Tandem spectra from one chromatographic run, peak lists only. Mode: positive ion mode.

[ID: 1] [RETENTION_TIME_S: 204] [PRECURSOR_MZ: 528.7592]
m/e | Abundance (%)
70.0644 | 4.9
86.0974 | 21.5
87.0536 | 8.7
116.0330 | 7.1
133.0602 | 95.5
136.0754 | 100.0
137.0782 | 11.2
143.1175 | 25.6
157.0978 | 16.8
171.1145 | 7.3
185.0932 | 21.2
202.1196 | 7.2
223.1068 | 6.5
227.1144 | 55.5
228.1160 | 9.4
229.1152 | 9.1
233.1267 | 5.4
244.1408 | 41.0
245.1418 | 7.2
246.1435 | 9.8
320.1623 | 7.1
330.1455 | 7.4
348.1575 | 8.8
365.1817 | 11.2
379.2063 | 14.5
390.1726 | 15.1
405.1836 | 5.8
407.2026 | 25.8

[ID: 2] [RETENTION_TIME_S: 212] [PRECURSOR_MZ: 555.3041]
m/e | Abundance (%)
86.0979 | 5.2
91.0552 | 4.0
101.0696 | 7.1
119.0490 | 6.2
129.1016 | 11.3
132.1013 | 7.9
136.0750 | 100.0
137.0784 | 12.9
146.0902 | 4.9
169.1329 | 14.5
181.0964 | 4.2
197.1284 | 10.4
203.1369 | 7.8
239.1102 | 4.8
239.1508 | 9.7
240.1046 | 3.4
240.1342 | 10.1
257.1257 | 3.5
257.1589 | 6.3
268.1674 | 11.9
292.1306 | 6.4
299.1404 | 25.4
300.1416 | 5.9
327.1338 | 5.1
367.2177 | 3.7
399.2582 | 9.5
455.1924 | 4.9
527.3566 | 4.6

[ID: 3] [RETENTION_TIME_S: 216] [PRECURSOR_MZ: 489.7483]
m/e | Abundance (%)
70.0665 | 9.1
86.0949 | 7.7
102.0562 | 5.8
112.0871 | 8.9
127.0861 | 14.4
129.0994 | 10.7
136.0760 | 12.5
142.0857 | 22.0
157.0968 | 9.0
167.0812 | 6.2
170.0828 | 7.3
187.1069 | 100.0
188.1114 | 8.6
189.0873 | 11.2
217.0830 | 12.4
226.0837 | 6.1
244.0941 | 6.9
259.1570 | 9.9
269.1270 | 7.5
287.1521 | 5.8
295.1651 | 9.1
296.1202 | 5.8
356.1604 | 13.0
382.7004 | 33.0
383.2019 | 13.0
383.7051 | 6.5
434.2415 | 9.6
451.2676 | 6.1

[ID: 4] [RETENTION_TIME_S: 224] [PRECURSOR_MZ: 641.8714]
m/e | Abundance (%)
101.0710 | 3.0
130.0475 | 3.7
147.0754 | 19.4
148.0777 | 3.3
173.1287 | 13.2
198.1236 | 2.9
201.1252 | 9.7
216.0980 | 3.7
227.1032 | 5.1
244.1286 | 100.0
245.1310 | 11.4
288.1628 | 3.1
416.2144 | 3.0
431.2209 | 3.1
503.2399 | 4.0
631.3495 | 3.7

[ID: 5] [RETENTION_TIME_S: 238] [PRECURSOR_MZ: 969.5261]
m/e | Abundance (%)
155.0813 | 3.4
228.1340 | 12.8
247.1249 | 3.1
284.1226 | 19.2
327.2031 | 9.5
369.2091 | 8.7
383.1904 | 3.7
397.2075 | 27.0
398.2072 | 8.4
399.2199 | 3.8
468.2827 | 3.9
496.2811 | 19.0
497.2806 | 6.6
510.2928 | 2.8
582.3219 | 3.7
593.2900 | 3.1
610.3241 | 15.9
643.3295 | 100.0
644.3323 | 38.5
645.3467 | 5.8
695.3969 | 3.9
706.3752 | 2.9
723.4076 | 20.0
724.4044 | 9.0
742.4005 | 8.4
822.4678 | 13.0
823.4743 | 5.1
969.5296 | 63.1

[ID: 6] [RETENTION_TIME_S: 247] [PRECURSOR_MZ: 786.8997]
m/e | Abundance (%)
129.1011 | 14.4
132.0762 | 27.5
136.0765 | 5.8
187.1070 | 22.8
200.1409 | 7.8
209.0579 | 6.5
215.1128 | 5.5
226.0817 | 18.4
233.1284 | 19.2
243.1085 | 100.0
244.1147 | 11.8
261.1235 | 27.4
262.1312 | 5.1
315.2030 | 10.0
345.1596 | 5.2
362.1816 | 5.3
373.1487 | 13.6
390.1774 | 76.5
391.1812 | 13.5
424.1854 | 25.3
425.1906 | 5.1
495.2253 | 14.6
496.2295 | 5.0
503.2598 | 17.0
504.2627 | 6.1
623.3218 | 16.8
684.2980 | 6.6
755.3408 | 9.5

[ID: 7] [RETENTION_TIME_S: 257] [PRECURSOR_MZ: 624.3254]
m/e | Abundance (%)
455.9868 | 2.3
477.9892 | 4.3
540.0054 | 10.3
558.0147 | 4.3
622.0282 | 100.0

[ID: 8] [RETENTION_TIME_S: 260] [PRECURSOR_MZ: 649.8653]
m/e | Abundance (%)
101.0719 | 17.2
136.0761 | 100.0
137.0791 | 20.5
183.1501 | 11.2
231.1674 | 21.6
235.1446 | 22.9
246.1345 | 7.2
263.1415 | 15.9
273.1223 | 8.1
314.6714 | 6.8
323.6753 | 7.3
333.0655 | 10.7
337.1082 | 8.1
339.2005 | 19.1
340.2056 | 6.6
370.1770 | 6.3
386.2082 | 8.9
411.2348 | 7.1
435.2426 | 9.2
444.2432 | 6.6
444.7491 | 7.8
453.2526 | 9.8
483.2594 | 10.0
502.2653 | 10.4
513.2726 | 7.9
531.2781 | 19.0
549.2946 | 10.1
567.3059 | 11.2

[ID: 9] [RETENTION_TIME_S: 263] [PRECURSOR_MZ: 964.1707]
m/e | Abundance (%)
129.1015 | 38.3
136.0746 | 41.9
187.1077 | 100.0
233.1279 | 51.6
261.1240 | 63.6
299.1381 | 36.0
315.2053 | 33.0
327.1364 | 32.9
357.1538 | 41.0
405.2112 | 30.8
424.1877 | 51.5
455.1979 | 23.1
495.2257 | 39.4
535.2703 | 55.2
583.2495 | 31.1
623.3212 | 44.1
717.3798 | 26.3
772.9011 | 26.1
780.9111 | 49.8
781.4153 | 31.1
809.4211 | 52.5
810.4267 | 31.9
854.4457 | 31.5
854.9473 | 35.3
883.4391 | 32.2
884.4399 | 22.9
910.9894 | 30.1
911.4922 | 29.7

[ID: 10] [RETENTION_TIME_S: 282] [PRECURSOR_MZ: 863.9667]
m/e | Abundance (%)
147.0760 | 10.8
201.1237 | 14.7
227.1044 | 7.6
244.1287 | 100.0
245.1343 | 11.1
300.1911 | 8.1
301.1953 | 7.1
337.2181 | 6.4
365.2187 | 16.0
463.2532 | 5.6
576.3174 | 5.0

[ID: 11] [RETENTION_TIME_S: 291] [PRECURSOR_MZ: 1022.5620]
m/e | Abundance (%)
211.1440 | 21.2
231.1702 | 17.2
342.1459 | 19.6
370.1428 | 31.9
372.1537 | 17.5
400.1499 | 54.0
441.3073 | 59.8
499.1813 | 40.1
511.1806 | 16.9
529.1929 | 68.8
547.2062 | 21.5
725.3105 | 16.6
730.9573 | 28.1
731.4525 | 16.8
731.9509 | 16.3
880.4590 | 16.5
980.0419 | 33.9
980.5388 | 38.1
981.0472 | 19.8
986.5449 | 15.8
995.0432 | 92.0
995.5485 | 100.0
996.0484 | 53.5
996.5493 | 29.2
1013.0544 | 26.7
1013.5612 | 25.9
1014.0613 | 17.3
1022.5601 | 29.0

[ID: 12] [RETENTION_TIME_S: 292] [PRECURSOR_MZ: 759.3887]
m/e | Abundance (%)
120.0772 | 8.2
166.0873 | 5.8
199.1055 | 18.5
217.1247 | 6.0
227.1004 | 100.0
228.1036 | 9.1
229.1248 | 5.7
243.1115 | 5.6
265.1257 | 5.7
265.1547 | 17.6
326.1719 | 31.3
327.1754 | 10.0
413.7151 | 10.6
432.2310 | 7.2
471.2182 | 10.0
473.2449 | 6.3
491.2504 | 43.2
492.2495 | 8.3
585.7891 | 6.4
600.8051 | 7.7
713.3616 | 5.4
747.3731 | 5.8

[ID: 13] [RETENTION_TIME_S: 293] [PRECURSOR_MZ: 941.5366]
m/e | Abundance (%)
136.0753 | 54.8
169.1335 | 19.7
181.0969 | 36.3
183.1495 | 10.3
197.1280 | 17.6
211.1441 | 15.3
231.1693 | 20.8
258.1078 | 13.2
275.1021 | 16.4
292.1288 | 98.8
293.1312 | 15.3
310.2139 | 11.1
324.2275 | 12.3
421.1714 | 76.3
422.1755 | 18.4
441.3067 | 35.4
615.8705 | 11.2
617.2967 | 18.3
730.3779 | 22.9
730.9507 | 21.8
731.4537 | 15.6
787.3981 | 10.2
795.4704 | 8.4
825.9507 | 16.0
826.4537 | 17.0
882.4952 | 12.6
882.9955 | 13.7
941.5372 | 100.0

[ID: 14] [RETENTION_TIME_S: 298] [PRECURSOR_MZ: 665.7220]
m/e | Abundance (%)
86.0974 | 14.2
101.0724 | 4.8
136.0754 | 13.9
169.1341 | 4.7
230.1161 | 5.2
231.1706 | 10.9
249.1594 | 12.2
250.1635 | 4.7
258.1016 | 4.9
277.1581 | 9.4
405.2149 | 7.3
534.2523 | 10.3
535.2560 | 7.9
540.0095 | 8.6
558.0215 | 4.7
622.0302 | 100.0
623.0334 | 16.6

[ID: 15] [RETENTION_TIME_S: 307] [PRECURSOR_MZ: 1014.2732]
m/e | Abundance (%)
110.0699 | 2.9
120.0820 | 5.2
147.0785 | 5.5
187.1417 | 7.0
215.1388 | 3.7
244.1281 | 20.9
245.1318 | 6.0
246.1340 | 2.7
278.1454 | 4.2
296.1613 | 4.2
323.1775 | 3.1
341.1837 | 100.0
342.1856 | 14.5
395.2253 | 5.7
488.2480 | 5.6
526.2665 | 4.5
527.2750 | 2.8
673.3405 | 7.2

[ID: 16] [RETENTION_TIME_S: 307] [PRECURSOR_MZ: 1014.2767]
m/e | Abundance (%)
120.0801 | 7.5
187.1434 | 6.7
195.1097 | 2.4
215.1375 | 4.9
226.1196 | 3.6
244.1298 | 18.8
245.1283 | 4.9
278.1499 | 3.8
296.1572 | 2.3
316.1883 | 2.5
340.1643 | 2.9
341.1825 | 100.0
342.1837 | 18.6
363.1724 | 2.5
377.2140 | 4.9
395.2296 | 4.6
488.2548 | 4.8
526.2692 | 4.6
573.3163 | 2.9
639.3452 | 2.6
673.3406 | 6.4

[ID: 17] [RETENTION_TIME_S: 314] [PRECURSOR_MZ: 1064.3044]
m/e | Abundance (%)
86.0968 | 5.1
173.1278 | 11.5
201.1245 | 4.8
244.1278 | 23.9
245.1111 | 6.9
263.1404 | 4.7
284.1602 | 4.8
341.1803 | 100.0
342.1844 | 15.9
397.2453 | 5.7
488.2500 | 4.6
527.2822 | 4.9
673.3381 | 3.7

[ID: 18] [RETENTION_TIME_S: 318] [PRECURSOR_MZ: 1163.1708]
m/e | Abundance (%)
86.0965 | 11.3
219.1124 | 39.3
231.1724 | 18.2
292.1288 | 13.9
324.2286 | 13.3
332.1962 | 100.0
333.1970 | 27.1
405.2126 | 11.4
421.1735 | 21.1
441.3048 | 33.0
442.3095 | 11.4
445.2824 | 60.8
534.2639 | 18.4
580.3478 | 11.4
608.3419 | 24.3
609.3506 | 22.1
730.9613 | 11.5
736.4036 | 29.2
737.4032 | 15.1
865.4483 | 49.9
866.4518 | 35.3
898.5513 | 11.2
1048.0850 | 11.8
1094.6710 | 17.4
1151.6838 | 23.4
1152.7010 | 30.2
1153.7072 | 12.2
1163.1672 | 55.1

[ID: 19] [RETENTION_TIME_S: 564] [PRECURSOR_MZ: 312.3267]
m/e | Abundance (%)
88.0762 | 12.6
312.3262 | 100.0

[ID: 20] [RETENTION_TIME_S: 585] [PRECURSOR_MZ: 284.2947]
m/e | Abundance (%)
116.9729 | 7.3
133.9749 | 5.9
135.0430 | 5.5
192.8714 | 5.5
201.0530 | 16.2
210.8814 | 8.3
228.8940 | 8.5
233.9010 | 8.2
266.2884 | 8.7
284.2962 | 100.0

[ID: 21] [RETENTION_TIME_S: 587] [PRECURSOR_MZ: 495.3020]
m/e | Abundance (%)
494.5685 | 16.0
495.1803 | 2.4
495.3005 | 100.0
495.5714 | 5.6

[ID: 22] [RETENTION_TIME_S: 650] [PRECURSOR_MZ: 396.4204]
m/e | Abundance (%)
172.1687 | 10.1
284.2939 | 3.9
396.4219 | 100.0

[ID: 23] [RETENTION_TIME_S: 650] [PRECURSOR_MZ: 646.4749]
m/e | Abundance (%)
319.2242 | 53.2
321.2406 | 14.8
327.2526 | 36.4
445.2925 | 20.2
446.2922 | 9.6
473.3272 | 13.1
521.3864 | 9.8
529.3900 | 10.2
557.4163 | 32.4
646.4771 | 100.0

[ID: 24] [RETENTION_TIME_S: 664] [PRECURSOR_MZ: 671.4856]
m/e | Abundance (%)
317.2073 | 21.7
443.2781 | 5.1
583.4376 | 5.9
671.4852 | 100.0

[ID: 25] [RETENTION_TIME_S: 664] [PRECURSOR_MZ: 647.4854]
m/e | Abundance (%)
155.1410 | 2.9
293.2081 | 10.0
321.2403 | 14.8
322.2437 | 3.0
327.2595 | 3.6
328.2534 | 3.9
355.2850 | 8.3
356.2814 | 2.9
447.3141 | 3.9
453.3534 | 2.9
475.3402 | 8.7
509.4312 | 4.5
531.4047 | 11.9
645.4703 | 7.8
647.4858 | 100.0

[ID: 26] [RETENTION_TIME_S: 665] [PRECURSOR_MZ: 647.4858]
m/e | Abundance (%)
293.2091 | 12.1
321.2395 | 9.3
327.2523 | 3.5
355.2851 | 6.1
365.1076 | 6.2
447.3062 | 5.9
475.3421 | 5.9
509.4222 | 4.3
531.4039 | 12.8
532.4048 | 5.7
645.4698 | 13.3
647.4863 | 100.0

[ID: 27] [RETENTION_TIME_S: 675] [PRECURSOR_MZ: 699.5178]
m/e | Abundance (%)
293.2108 | 8.3
317.2090 | 4.9
407.3227 | 4.4
419.2709 | 7.6
421.2847 | 4.8
443.2838 | 4.0
549.4233 | 4.3
697.5122 | 4.5
699.5193 | 100.0

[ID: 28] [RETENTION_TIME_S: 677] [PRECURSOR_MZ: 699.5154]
m/e | Abundance (%)
319.2260 | 11.4
320.2251 | 3.9
445.2989 | 4.0
611.4730 | 5.7
612.4709 | 3.4
645.3702 | 2.7
697.4982 | 3.6
699.5190 | 100.0

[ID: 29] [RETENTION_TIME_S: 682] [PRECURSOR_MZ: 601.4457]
m/e | Abundance (%)
155.1429 | 6.9
299.2252 | 16.9
300.2216 | 6.8
321.2062 | 8.7
365.1061 | 5.4
407.3098 | 8.3
429.2972 | 7.0
491.4134 | 19.3
492.4056 | 6.3
513.3984 | 8.0
514.3890 | 5.1
599.4385 | 5.3
601.4421 | 100.0

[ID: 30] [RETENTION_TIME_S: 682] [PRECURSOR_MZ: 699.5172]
m/e | Abundance (%)
291.1980 | 4.6
319.2269 | 10.2
365.1151 | 7.6
417.2641 | 5.6
535.4299 | 8.6
536.4385 | 4.7
575.4279 | 14.7
611.4536 | 6.2
697.5073 | 16.3
699.5193 | 100.0

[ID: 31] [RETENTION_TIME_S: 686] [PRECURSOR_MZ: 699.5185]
m/e | Abundance (%)
203.0502 | 3.7
211.2086 | 3.8
291.1946 | 4.6
293.2085 | 4.3
317.2104 | 7.4
318.2113 | 3.4
365.1084 | 4.9
383.3221 | 3.3
471.3165 | 5.1
561.4526 | 17.6
562.4631 | 4.8
563.4299 | 7.5
611.4696 | 4.3
628.4714 | 3.9
648.1135 | 4.2
699.5202 | 100.0

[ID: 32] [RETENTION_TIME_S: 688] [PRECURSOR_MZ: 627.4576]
m/e | Abundance (%)
327.2526 | 11.6
349.2415 | 5.3
405.2967 | 5.4
427.2708 | 4.9
517.4300 | 13.0
518.4377 | 6.0
539.4120 | 5.5
563.4194 | 8.8
624.0394 | 7.7
627.4614 | 100.0

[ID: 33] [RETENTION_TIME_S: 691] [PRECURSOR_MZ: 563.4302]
m/e | Abundance (%)
209.1163 | 9.5
225.2208 | 5.7
237.1112 | 4.8
299.2219 | 9.9
313.2414 | 5.2
321.2057 | 10.7
369.2963 | 15.9
453.3974 | 18.5
454.3968 | 9.6
475.3888 | 7.4
561.3215 | 5.2
561.3969 | 13.3
563.4296 | 100.0

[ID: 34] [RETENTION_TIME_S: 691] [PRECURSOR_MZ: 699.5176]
m/e | Abundance (%)
203.0539 | 4.2
289.1805 | 5.2
317.2086 | 13.3
319.2311 | 8.9
365.1078 | 6.6
383.3158 | 9.4
409.3475 | 6.1
443.2769 | 6.6
445.2946 | 8.8
563.4312 | 19.8
564.4294 | 8.4
611.4698 | 10.1
612.4620 | 6.2
613.4965 | 6.6
699.5168 | 100.0

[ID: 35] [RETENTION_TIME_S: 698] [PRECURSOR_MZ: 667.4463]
m/e | Abundance (%)
271.2298 | 5.6
355.2887 | 6.3
365.1068 | 5.3
383.3167 | 19.7
397.2931 | 12.1
452.2887 | 5.7
549.4955 | 5.9
565.4940 | 11.7
566.4777 | 6.1
651.4432 | 5.1
667.4514 | 100.0

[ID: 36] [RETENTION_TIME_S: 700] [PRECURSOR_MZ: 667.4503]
m/e | Abundance (%)
365.1049 | 4.3
383.3171 | 11.8
397.3002 | 5.3
539.3466 | 4.4
565.4803 | 6.4
651.4409 | 5.8
667.4537 | 100.0

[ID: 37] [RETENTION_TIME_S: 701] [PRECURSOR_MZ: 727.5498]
m/e | Abundance (%)
317.2074 | 3.0
319.2247 | 4.6
321.2401 | 6.3
407.3125 | 2.7
447.3138 | 6.2
473.3209 | 4.0
611.4626 | 5.2
639.4986 | 2.8
640.5045 | 2.7
641.5002 | 2.6
685.4426 | 3.3
725.1375 | 3.6
725.5378 | 6.9
727.5515 | 100.0

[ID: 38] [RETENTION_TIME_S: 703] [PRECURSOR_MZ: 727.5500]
m/e | Abundance (%)
319.2203 | 12.5
409.3335 | 5.6
578.4535 | 5.8
611.4677 | 5.4
613.4816 | 5.5
685.4378 | 11.4
724.8229 | 6.9
725.5247 | 7.8
727.5492 | 100.0

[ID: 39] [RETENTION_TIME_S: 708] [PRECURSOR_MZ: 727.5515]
m/e | Abundance (%)
319.2216 | 2.7
685.4376 | 100.0
686.4404 | 39.0
687.4420 | 9.4
727.5500 | 16.1

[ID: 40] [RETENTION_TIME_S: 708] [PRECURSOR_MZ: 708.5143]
m/e | Abundance (%)
409.3309 | 6.0
410.3468 | 3.0
439.2075 | 11.2
440.2035 | 3.2
495.2678 | 65.6
496.2704 | 26.6
497.2634 | 3.0
551.3317 | 100.0
552.3316 | 31.6
577.4455 | 13.3
578.4604 | 3.9
607.3932 | 96.1
608.3962 | 40.0
609.4113 | 5.0
617.4961 | 4.2
663.4549 | 97.9
664.4617 | 38.7
665.4630 | 11.2
704.5505 | 3.7
705.5549 | 18.5
706.5706 | 4.3

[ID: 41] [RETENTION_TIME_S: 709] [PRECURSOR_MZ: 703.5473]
m/e | Abundance (%)
319.2245 | 16.0
320.2304 | 4.6
321.2419 | 5.5
383.3170 | 6.3
405.2963 | 2.8
445.2962 | 7.9
447.3096 | 4.4
495.2666 | 3.2
551.3278 | 4.8
577.4431 | 4.2
607.3867 | 4.9
613.4816 | 9.6
614.4828 | 2.5
615.4997 | 4.0
663.4614 | 2.6
701.5355 | 100.0
703.5483 | 62.0

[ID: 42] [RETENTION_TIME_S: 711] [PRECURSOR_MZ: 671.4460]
m/e | Abundance (%)
155.1436 | 5.5
293.2050 | 7.1
299.2275 | 6.6
383.3115 | 5.4
409.3343 | 3.8
493.4283 | 8.3
515.4097 | 5.6
603.4605 | 100.0
604.4648 | 48.1
605.4732 | 10.7
667.7799 | 6.6
668.4250 | 4.2
668.7936 | 4.3
669.4357 | 4.5

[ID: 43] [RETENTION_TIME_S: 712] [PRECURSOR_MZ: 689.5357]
m/e | Abundance (%)
307.2289 | 4.0
321.2368 | 10.7
369.2953 | 4.2
397.3313 | 4.8
433.2993 | 4.6
447.3101 | 6.0
564.4659 | 3.8
601.4919 | 5.8
602.4786 | 4.2
603.4572 | 3.9
629.4772 | 10.0
686.1177 | 42.9
686.4479 | 88.1
686.7958 | 28.9
687.1273 | 32.9
687.4584 | 13.9
687.7739 | 4.8
687.8131 | 8.9
689.5329 | 100.0

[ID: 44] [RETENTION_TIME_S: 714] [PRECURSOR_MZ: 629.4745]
m/e | Abundance (%)
325.2369 | 5.0
327.2522 | 14.5
328.2529 | 7.3
349.2344 | 5.0
407.3108 | 7.8
429.2899 | 5.0
519.4339 | 7.1
520.4526 | 5.3
541.4285 | 4.7
563.4665 | 11.2
629.4784 | 100.0

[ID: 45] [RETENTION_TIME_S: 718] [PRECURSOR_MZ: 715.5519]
m/e | Abundance (%)
319.2229 | 13.7
445.2887 | 3.8
517.4310 | 4.5
559.5162 | 3.6
599.4704 | 5.2
627.4913 | 3.3
628.5080 | 5.8
649.5035 | 29.4
650.4929 | 7.4
715.5491 | 100.0

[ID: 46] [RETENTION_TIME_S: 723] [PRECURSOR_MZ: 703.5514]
m/e | Abundance (%)
132.9841 | 2.6
135.0034 | 3.4
293.2134 | 2.6
321.2448 | 10.3
322.2424 | 2.6
323.2540 | 2.3
383.3119 | 3.6
384.3243 | 3.0
411.3546 | 2.3
475.2979 | 2.8
475.3378 | 3.8
503.3738 | 3.9
531.4053 | 4.6
559.4352 | 3.3
560.4423 | 2.8
587.4648 | 3.7
589.4775 | 2.9
701.4760 | 2.8
701.5304 | 19.4
703.5517 | 100.0

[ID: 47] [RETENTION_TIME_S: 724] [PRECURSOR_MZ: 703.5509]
m/e | Abundance (%)
135.0039 | 2.2
211.2023 | 1.6
293.2116 | 4.4
321.2363 | 10.1
322.2430 | 2.5
384.3131 | 1.5
475.3392 | 6.1
476.3484 | 1.7
503.3729 | 2.7
531.4111 | 1.9
559.4321 | 2.4
587.4693 | 6.6
588.4724 | 3.4
701.5323 | 10.4
703.5501 | 100.0

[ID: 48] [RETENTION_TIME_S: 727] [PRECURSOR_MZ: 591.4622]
m/e | Abundance (%)
299.2137 | 6.0
327.2583 | 8.7
349.2386 | 5.2
369.2995 | 7.0
481.4254 | 7.0
503.4064 | 11.1
504.4065 | 5.7
589.4363 | 6.6
591.4594 | 100.0

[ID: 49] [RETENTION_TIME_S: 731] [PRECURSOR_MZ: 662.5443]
m/e | Abundance (%)
183.1747 | 5.4
383.3148 | 12.8
405.3015 | 3.3
411.3438 | 5.7
412.3530 | 4.3
433.3314 | 7.3
439.3775 | 37.9
440.3796 | 9.8
461.3625 | 23.6
462.3646 | 5.5
467.4125 | 9.4
489.3964 | 6.6
662.5407 | 100.0

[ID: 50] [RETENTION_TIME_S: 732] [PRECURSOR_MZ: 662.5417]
m/e | Abundance (%)
109.1006 | 4.8
183.1742 | 9.2
383.3123 | 11.0
405.3040 | 8.5
411.3466 | 14.8
439.3812 | 44.8
440.3811 | 18.1
461.3631 | 18.8
462.3643 | 6.1
467.4132 | 7.3
489.3933 | 7.2
495.4382 | 14.1
517.4353 | 6.1
662.5396 | 100.0

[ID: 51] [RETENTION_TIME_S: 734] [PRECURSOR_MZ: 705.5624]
m/e | Abundance (%)
293.2067 | 8.9
294.2118 | 2.6
295.2249 | 3.4
321.2403 | 7.9
323.2520 | 2.6
383.3162 | 3.8
384.3224 | 2.4
405.3017 | 2.7
411.3477 | 5.9
419.2749 | 4.7
439.3816 | 4.9
447.3027 | 3.2
449.3215 | 4.0
587.4622 | 2.5
589.4854 | 4.0
590.4895 | 2.4
615.4960 | 5.6
616.4993 | 2.9
617.5205 | 4.1
703.5502 | 100.0
705.5640 | 93.6

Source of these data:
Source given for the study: food fermentation metagenome
Acquired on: maXis
Preparation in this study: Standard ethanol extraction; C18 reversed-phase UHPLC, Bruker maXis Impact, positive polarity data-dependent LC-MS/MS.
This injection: method: maXis Impact, C18 RP-UHPLC, positive mode LC-MS/MS; extract: ethanol
Project: GFOP - Food - Plate4 fermented
